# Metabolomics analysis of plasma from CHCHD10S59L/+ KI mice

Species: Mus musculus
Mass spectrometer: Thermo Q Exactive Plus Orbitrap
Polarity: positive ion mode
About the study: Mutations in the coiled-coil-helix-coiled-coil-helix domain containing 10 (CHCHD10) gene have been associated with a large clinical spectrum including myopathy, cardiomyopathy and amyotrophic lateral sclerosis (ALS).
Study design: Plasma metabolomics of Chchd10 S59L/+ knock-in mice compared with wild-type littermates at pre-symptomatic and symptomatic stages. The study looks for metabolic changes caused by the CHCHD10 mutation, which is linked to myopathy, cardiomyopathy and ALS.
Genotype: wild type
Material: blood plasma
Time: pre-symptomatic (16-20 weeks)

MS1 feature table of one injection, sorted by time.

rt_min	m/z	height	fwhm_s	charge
8.97	186.113	1.3e6	3	1
8.97	60.045	9.5e5	5	1
8.98	88.040	7.1e5	4	-
8.98	472.148	3.9e5	6	-
8.98	235.093	1.7e6	5	-
8.98	633.359	5.8e5	3	1
8.99	666.400	3.6e5	4	-
9.00	261.145	7.8e5	3	1
9.00	289.140	6.3e5	3	1
9.00	692.416	7.0e5	6	1
9.02	173.093	6.8e5	4	1
9.02	706.432	3.9e5	11	1
9.03	618.379	3.4e5	5	1
9.04	112.076	5.9e5	6	-
9.04	142.948	3.3e5	24	-
9.05	638.441	1.9e6	3	1
9.05	344.219	1.7e6	4	1
9.05	803.558	8.1e5	4	1
9.05	536.409	4.2e5	3	1
9.05	664.421	3.8e5	16	1
9.05	216.073	5.5e5	3	-
9.08	157.098	2.4e6	4	1
9.10	112.076	5.7e5	6	-
9.11	86.061	9.2e5	14	1
9.11	622.410	7.6e5	3	1
9.12	622.373	6.7e5	4	1
9.12	331.224	7.6e5	4	1
9.12	166.087	7.5e5	6	1
9.13	608.467	1.7e6	3	1
9.13	575.418	1.2e6	4	1
9.16	552.404	5.4e5	3	1
9.16	453.345	1.5e6	3	1
9.17	580.399	3.8e5	4	1
9.17	703.541	5.3e5	3	1
9.17	276.120	3.3e5	3	-
9.17	636.426	3.0e5	3	1
9.18	114.092	4.9e5	8	-
9.18	88.076	2.1e6	85	-
9.19	295.130	4.0e5	3	-
9.20	61.041	4.8e5	15	-
9.20	290.161	6.0e5	4	1
9.21	594.451	3.1e5	3	1
9.23	606.451	8.4e5	3	1
9.23	86.061	6.3e5	8	-
9.23	148.134	3.7e5	5	1
9.23	550.388	8.2e5	3	1
9.23	580.363	7.9e5	5	1
9.23	511.176	4.5e5	11	-
9.23	636.389	3.1e5	6	-
9.26	508.378	7.9e5	4	1
9.26	538.388	7.0e5	4	1
9.26	144.102	1.1e6	4	1
9.26	590.323	5.7e5	3	1
9.28	606.297	4.9e5	3	1
9.28	204.044	3.6e5	3	-
9.29	580.435	1.7e6	3	1
9.30	130.050	1.4e6	3	1
9.30	84.045	8.0e5	4	1
9.31	102.056	6.1e5	5	1
9.32	344.230	1.0e6	3	-
9.32	624.426	3.7e5	3	-
9.33	434.303	5.0e5	3	1
9.34	566.323	1.0e6	3	1
9.34	582.297	9.5e5	3	1
9.34	548.373	6.2e5	3	1
9.35	125.000	4.9e5	5	-
9.36	98.985	5.9e5	3	-
9.36	506.362	4.5e5	3	1
9.37	74.097	8.0e5	1	-
9.37	76.040	7.8e5	4	-
9.38	578.419	1.0e6	3	1
9.38	632.395	5.0e5	3	1
9.38	609.398	3.5e5	3	-
9.38	566.419	3.3e5	3	1
9.38	584.313	3.1e5	3	1
9.38	330.203	3.0e5	4	-
9.38	666.400	5.4e5	5	-
9.39	608.394	1.3e6	3	-
9.39	652.384	7.7e5	5	1
9.39	304.143	7.4e5	4	2
9.39	485.296	3.9e5	4	1
9.39	72.082	9.3e5	4	-
9.39	61.041	4.4e5	2	-
9.40	618.378	5.3e5	4	1
9.40	555.312	4.5e5	3	1
9.41	560.313	1.7e6	4	1
9.42	638.276	9.1e5	5	1
9.43	152.071	4.1e5	5	1
9.43	542.325	2.2e6	3	1
9.45	74.097	9.4e5	5	-
9.45	497.160	5.0e5	5	1
9.45	74.061	4.4e5	33	-
9.47	72.082	8.2e5	1	-
9.47	74.097	9.8e5	1	-
9.47	70.066	4.8e5	13	-
9.48	290.629	1.1e6	10	-
9.48	207.131	4.0e5	4	-
9.48	510.357	2.4e6	3	1
9.48	480.346	2.1e6	3	1
9.48	147.121	1.4e6	4	-
